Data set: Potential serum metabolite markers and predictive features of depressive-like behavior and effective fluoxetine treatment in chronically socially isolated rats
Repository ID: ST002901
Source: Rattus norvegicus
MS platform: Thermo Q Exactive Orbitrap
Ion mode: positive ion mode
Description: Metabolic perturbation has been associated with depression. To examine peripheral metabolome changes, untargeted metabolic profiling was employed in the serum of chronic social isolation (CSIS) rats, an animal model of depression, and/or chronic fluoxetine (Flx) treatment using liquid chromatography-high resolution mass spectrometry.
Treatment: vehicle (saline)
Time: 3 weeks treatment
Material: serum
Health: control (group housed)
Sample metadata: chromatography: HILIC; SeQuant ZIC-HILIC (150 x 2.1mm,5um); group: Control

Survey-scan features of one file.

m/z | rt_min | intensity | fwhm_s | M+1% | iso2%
322.091 | 6.80 | 1.1e5 | 17 | - | -
496.804 | 6.80 | 5.4e4 | 47 | - | -
209.128 | 6.80 | 5.2e4 | 23 | - | -
158.096 | 6.80 | 4.0e4 | 86 | - | -
142.086 | 6.80 | 3.9e4 | 30 | - | -
302.304 | 6.85 | 1.5e6 | 10 | - | -
102.066 | 6.85 | 1.5e6 | 30 | - | -
776.557 | 6.85 | 7.9e5 | 13 | 58 | -
780.588 | 6.85 | 7.3e5 | 14 | 51 | -
778.572 | 6.85 | 5.2e5 | 10 | 57 | -
806.603 | 6.85 | 2.9e5 | 10 | - | -
808.617 | 6.85 | 2.2e5 | 10 | 53 | -
274.201 | 6.85 | 1.8e5 | 20 | - | -
505.096 | 6.85 | 8.6e4 | 20 | - | -
85.060 | 6.85 | 8.0e4 | 143 | - | -
330.227 | 6.85 | 6.5e4 | 30 | - | -
181.133 | 6.85 | 4.4e4 | 13 | - | -
80.037 | 6.85 | 3.7e4 | 79 | - | -
533.324 | 6.91 | 1.5e6 | 10 | 26 | -
724.526 | 6.91 | 1.5e6 | 14 | 42 | 17
748.526 | 6.91 | 8.3e5 | 10 | - | -
101.071 | 6.91 | 3.5e5 | 123 | - | -
738.540 | 6.91 | 1.8e5 | 17 | - | -
272.185 | 6.91 | 9.5e4 | 17 | - | -
240.055 | 6.91 | 6.5e4 | 14 | - | -
808.546 | 6.91 | 3.5e4 | 24 | - | -
768.552 | 6.97 | 1.6e6 | 14 | 43 | -
627.533 | 6.97 | 1.3e6 | 20 | 43 | 10
84.081 | 6.97 | 1.1e6 | 20 | - | -
262.128 | 6.97 | 4.0e5 | 17 | - | -
766.536 | 6.97 | 3.6e5 | 27 | 47 | -
298.114 | 6.97 | 3.4e5 | 14 | - | -
286.152 | 6.97 | 2.9e5 | 17 | - | -
85.067 | 6.97 | 1.5e5 | 66 | - | -
160.097 | 6.97 | 1.5e5 | 17 | - | -
351.016 | 6.97 | 1.3e5 | 14 | - | -
244.117 | 6.97 | 8.3e4 | 17 | - | -
207.057 | 7.02 | 1.7e6 | 17 | 11 | 34
876.557 | 7.02 | 1.4e6 | 17 | 48 | 24
740.521 | 7.02 | 1.0e6 | 17 | 47 | -
887.562 | 7.02 | 6.4e5 | 20 | 45 | 20
179.062 | 7.02 | 5.9e5 | 17 | - | -
225.067 | 7.02 | 4.2e5 | 14 | - | -
242.070 | 7.02 | 3.4e5 | 17 | - | -
83.052 | 7.02 | 2.5e5 | 27 | - | -
782.601 | 7.02 | 2.1e5 | 20 | 60 | -
181.059 | 7.02 | 1.8e5 | 17 | - | -
728.557 | 7.02 | 1.4e5 | 14 | - | -
890.573 | 7.02 | 1.3e5 | 17 | - | -
430.972 | 7.02 | 1.1e5 | 14 | - | -
810.633 | 7.02 | 1.1e5 | 20 | - | -
189.046 | 7.02 | 7.8e4 | 27 | - | -
182.009 | 7.02 | 6.2e4 | 70 | - | -
744.552 | 7.08 | 1.3e6 | 13 | 51 | 19
599.502 | 7.08 | 6.3e5 | 17 | 41 | -
292.165 | 7.08 | 6.1e5 | 10 | - | -
742.535 | 7.08 | 3.8e5 | 14 | 36 | -
859.530 | 7.08 | 2.4e5 | 20 | 67 | -
784.546 | 7.08 | 1.1e5 | 20 | - | -
702.541 | 7.08 | 9.4e4 | 13 | - | -
218.036 | 7.08 | 5.4e4 | 37 | - | -
716.521 | 7.14 | 1.3e6 | 13 | 43 | 29
275.175 | 7.14 | 8.1e5 | 20 | - | -
444.367 | 7.14 | 4.9e5 | 13 | - | -
764.521 | 7.14 | 4.5e5 | 13 | 56 | -
603.533 | 7.14 | 3.6e5 | 20 | 41 | -
442.352 | 7.14 | 2.9e5 | 17 | - | -
625.517 | 7.14 | 2.7e5 | 24 | 47 | -
796.583 | 7.14 | 2.6e5 | 17 | 51 | -
601.517 | 7.14 | 2.1e5 | 17 | 35 | -
730.571 | 7.14 | 1.8e5 | 13 | - | -
440.336 | 7.14 | 1.4e5 | 13 | - | -
794.566 | 7.14 | 1.3e5 | 27 | - | -
792.551 | 7.14 | 1.3e5 | 20 | - | -
146.081 | 7.14 | 5.1e4 | 63 | - | -
61.041 | 7.14 | 4.6e4 | 43 | - | -
74.096 | 7.19 | 1.5e6 | 70 | 6 | -
74.060 | 7.19 | 1.2e6 | 13 | - | -
852.557 | 7.19 | 1.1e6 | 13 | 43 | 23
885.546 | 7.19 | 7.5e5 | 17 | 47 | -
880.589 | 7.19 | 6.0e5 | 17 | 62 | 17
575.502 | 7.19 | 5.0e5 | 17 | 46 | -
192.159 | 7.19 | 3.4e5 | 23 | - | -
857.515 | 7.19 | 3.0e5 | 13 | 48 | -
835.530 | 7.19 | 2.9e5 | 17 | 57 | 27
416.336 | 7.19 | 2.7e5 | 13 | - | -
258.169 | 7.19 | 2.3e5 | 20 | - | -
370.367 | 7.19 | 2.2e5 | 33 | - | -
87.091 | 7.19 | 2.1e5 | 13 | - | -
390.335 | 7.19 | 1.9e5 | 37 | - | -
247.167 | 7.19 | 1.7e5 | 10 | - | -
85.027 | 7.19 | 1.4e5 | 20 | - | -
134.081 | 7.19 | 1.3e5 | 13 | - | -
863.562 | 7.19 | 1.2e5 | 17 | - | -
597.486 | 7.19 | 1.1e5 | 13 | - | -
100.112 | 7.19 | 8.1e4 | 20 | - | -
274.164 | 7.19 | 5.4e4 | 33 | - | -
84.081 | 7.25 | 1.2e6 | 50 | 6 | -
120.081 | 7.25 | 9.4e5 | 20 | - | -
152.070 | 7.25 | 3.6e5 | 13 | - | -
202.143 | 7.25 | 3.6e5 | 17 | - | -
203.117 | 7.25 | 1.8e5 | 13 | - | -
192.069 | 7.25 | 1.8e5 | 13 | - | -
386.289 | 7.25 | 1.4e5 | 13 | - | -
83.081 | 7.25 | 1.2e5 | 23 | - | -
292.157 | 7.25 | 1.2e5 | 13 | - | -
168.138 | 7.25 | 1.1e5 | 20 | - | -
861.544 | 7.25 | 1.0e5 | 20 | - | -
368.424 | 7.25 | 9.7e4 | 100 | - | -
369.352 | 7.25 | 7.2e4 | 77 | - | -
782.528 | 7.25 | 6.4e4 | 13 | - | -
780.513 | 7.25 | 5.1e4 | 17 | - | -
254.138 | 7.25 | 4.7e4 | 17 | - | -
623.501 | 7.25 | 4.1e4 | 20 | - | -
198.112 | 7.25 | 4.1e4 | 27 | - | -
340.102 | 7.30 | 1.4e6 | 13 | 15 | -
266.138 | 7.30 | 9.4e5 | 13 | - | -
318.124 | 7.30 | 4.3e5 | 17 | - | -
518.316 | 7.30 | 3.5e5 | 20 | 51 | -
388.305 | 7.30 | 2.1e5 | 13 | - | -
294.100 | 7.30 | 1.4e5 | 13 | - | -
261.123 | 7.30 | 1.4e5 | 13 | - | -
124.076 | 7.30 | 1.3e5 | 20 | - | -
164.070 | 7.30 | 1.3e5 | 23 | - | -
883.530 | 7.30 | 1.3e5 | 20 | 53 | -
200.164 | 7.30 | 1.2e5 | 13 | - | -
833.514 | 7.30 | 1.1e5 | 20 | - | -
178.122 | 7.30 | 4.5e4 | 53 | - | -
144.982 | 7.36 | 1.4e6 | 90 | - | -
244.154 | 7.36 | 1.4e6 | 13 | - | -
267.145 | 7.36 | 7.0e5 | 13 | - | -
364.138 | 7.36 | 5.3e5 | 13 | - | -
280.154 | 7.36 | 4.8e5 | 13 | - | -
88.076 | 7.36 | 4.8e5 | 57 | - | -
770.567 | 7.36 | 4.5e5 | 10 | 50 | -
366.336 | 7.36 | 3.1e5 | 33 | 27 | -
299.138 | 7.36 | 2.6e5 | 17 | - | -
396.110 | 7.36 | 1.8e5 | 13 | - | -
70.065 | 7.36 | 1.8e5 | 93 | - | -
328.211 | 7.36 | 1.7e5 | 13 | - | -
172.133 | 7.36 | 1.4e5 | 17 | - | -
192.113 | 7.36 | 1.2e5 | 13 | - | -
202.089 | 7.36 | 1.0e5 | 67 | - | -
170.081 | 7.36 | 8.7e4 | 20 | - | -
61.048 | 7.36 | 7.6e4 | 103 | - | -
110.522 | 7.36 | 6.4e4 | 50 | - | -
166.053 | 7.41 | 8.2e5 | 13 | - | -
224.095 | 7.41 | 7.4e5 | 13 | - | -
316.211 | 7.41 | 4.3e5 | 13 | - | -
178.143 | 7.41 | 3.4e5 | 10 | - | -
186.148 | 7.41 | 2.9e5 | 13 | - | -
174.112 | 7.41 | 2.5e5 | 20 | - | -
256.109 | 7.41 | 1.7e5 | 20 | - | -
368.351 | 7.41 | 1.2e5 | 80 | - | -
343.339 | 7.41 | 1.1e5 | 30 | - | -
360.273 | 7.41 | 1.1e5 | 13 | - | -
129.138 | 7.41 | 5.3e4 | 23 | - | -
71.049 | 7.41 | 4.3e4 | 17 | - | -
118.122 | 7.47 | 9.3e5 | 13 | - | -
174.149 | 7.47 | 3.3e5 | 13 | - | -
85.028 | 7.47 | 2.8e5 | 23 | - | -
152.047 | 7.47 | 1.1e5 | 13 | - | -
420.040 | 7.47 | 1.1e5 | 13 | - | -
126.022 | 7.47 | 1.1e5 | 17 | - | -
154.086 | 7.47 | 9.4e4 | 47 | - | -
371.371 | 7.47 | 7.9e4 | 53 | - | -
222.148 | 7.47 | 6.4e4 | 43 | - | -
251.184 | 7.47 | 5.5e4 | 33 | - | -
135.091 | 7.47 | 5.1e4 | 13 | - | -
356.242 | 7.52 | 1.5e6 | 10 | - | -
84.057 | 7.52 | 1.2e6 | 20 | - | -
102.066 | 7.52 | 1.1e6 | 37 | - | -
812.541 | 7.52 | 7.8e5 | 13 | 52 | -
335.021 | 7.52 | 7.2e5 | 13 | 18 | -
414.978 | 7.52 | 6.6e5 | 17 | - | -
255.064 | 7.52 | 2.7e5 | 13 | - | -
162.112 | 7.52 | 2.3e5 | 13 | - | -
99.091 | 7.52 | 2.2e5 | 13 | - | -
432.004 | 7.52 | 2.0e5 | 13 | - | -
258.134 | 7.52 | 1.4e5 | 26 | - | -
153.102 | 7.52 | 8.4e4 | 47 | - | -
100.079 | 7.52 | 7.2e4 | 30 | - | -
319.164 | 7.58 | 1.1e6 | 13 | - | -
102.091 | 7.58 | 8.7e5 | 13 | - | -
540.329 | 7.58 | 3.8e5 | 33 | 53 | -
431.096 | 7.58 | 2.9e5 | 20 | - | -
332.243 | 7.58 | 2.9e5 | 13 | - | -
413.140 | 7.58 | 1.7e5 | 17 | - | -
110.522 | 7.58 | 1.3e5 | 40 | - | -
287.236 | 7.58 | 1.3e5 | 20 | - | -
496.303 | 7.58 | 1.0e5 | 80 | - | -
788.541 | 7.58 | 9.9e4 | 13 | - | -
138.091 | 7.58 | 7.7e4 | 53 | - | -
205.017 | 7.58 | 7.6e4 | 64 | - | -
476.276 | 7.63 | 1.1e6 | 20 | 29 | -
459.250 | 7.63 | 9.3e5 | 20 | 26 | -
279.170 | 7.63 | 7.4e5 | 10 | - | -
200.128 | 7.63 | 4.8e5 | 10 | - | -
137.046 | 7.63 | 4.4e5 | 10 | - | -
156.065 | 7.63 | 3.4e5 | 23 | - | -
